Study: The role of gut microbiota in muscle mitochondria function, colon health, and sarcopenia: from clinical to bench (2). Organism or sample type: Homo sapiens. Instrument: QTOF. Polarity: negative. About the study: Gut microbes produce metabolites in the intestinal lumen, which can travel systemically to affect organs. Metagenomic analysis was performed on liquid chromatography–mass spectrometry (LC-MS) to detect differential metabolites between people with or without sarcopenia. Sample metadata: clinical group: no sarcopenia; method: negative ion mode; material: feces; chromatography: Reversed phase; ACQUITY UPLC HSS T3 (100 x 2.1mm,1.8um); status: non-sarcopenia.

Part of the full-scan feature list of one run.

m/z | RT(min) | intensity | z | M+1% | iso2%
256.846 | 12.37 | 2.6e2 | - | - | -
193.815 | 12.38 | 1.1e3 | - | - | -
171.889 | 12.38 | 8.8e2 | - | - | -
97.931 | 12.38 | 7.9e2 | - | - | -
955.968 | 12.38 | 7.8e2 | - | - | -
198.808 | 12.38 | 7.0e2 | - | - | -
92.929 | 12.38 | 5.8e2 | - | - | -
163.840 | 12.38 | 3.0e2 | - | - | -
210.821 | 12.38 | 2.9e2 | - | - | -
216.854 | 12.39 | 8.2e2 | - | - | -
253.846 | 12.39 | 5.5e2 | - | - | -
135.896 | 12.39 | 5.4e2 | - | - | -
196.811 | 12.39 | 4.3e2 | - | - | -
241.793 | 12.40 | 8.5e2 | - | - | -
173.886 | 12.40 | 5.4e2 | - | - | -
254.855 | 12.40 | 3.5e2 | - | - | -
198.907 | 12.41 | 1.0e3 | - | - | -
243.790 | 12.41 | 6.2e2 | - | - | -
201.905 | 12.41 | 4.2e2 | - | - | -
161.915 | 12.41 | 4.2e2 | - | - | -
195.933 | 12.41 | 1.3e3 | - | - | -
280.867 | 12.41 | 5.0e2 | - | - | -
218.872 | 12.41 | 3.7e2 | - | - | -
245.895 | 12.42 | 1.0e3 | - | - | -
217.870 | 12.42 | 5.9e2 | - | - | -
115.921 | 12.42 | 5.5e2 | - | - | -
199.851 | 12.42 | 4.5e2 | - | - | -
274.918 | 12.43 | 4.0e2 | - | - | -
180.831 | 12.43 | 2.7e2 | - | - | -
202.941 | 12.44 | 3.4e2 | - | - | -
59.015 | 12.44 | 3.3e2 | - | - | -
259.816 | 12.45 | 8.4e2 | - | - | -
197.930 | 12.45 | 4.3e2 | - | - | -
201.025 | 12.45 | 3.5e2 | - | - | -
173.013 | 12.45 | 2.8e2 | - | - | -
179.910 | 12.45 | 3.8e2 | - | - | -
132.867 | 12.45 | 3.2e2 | - | - | -
201.835 | 12.46 | 3.4e2 | - | - | -
363.941 | 12.46 | 2.9e2 | - | - | -
268.953 | 12.46 | 2.9e2 | - | - | -
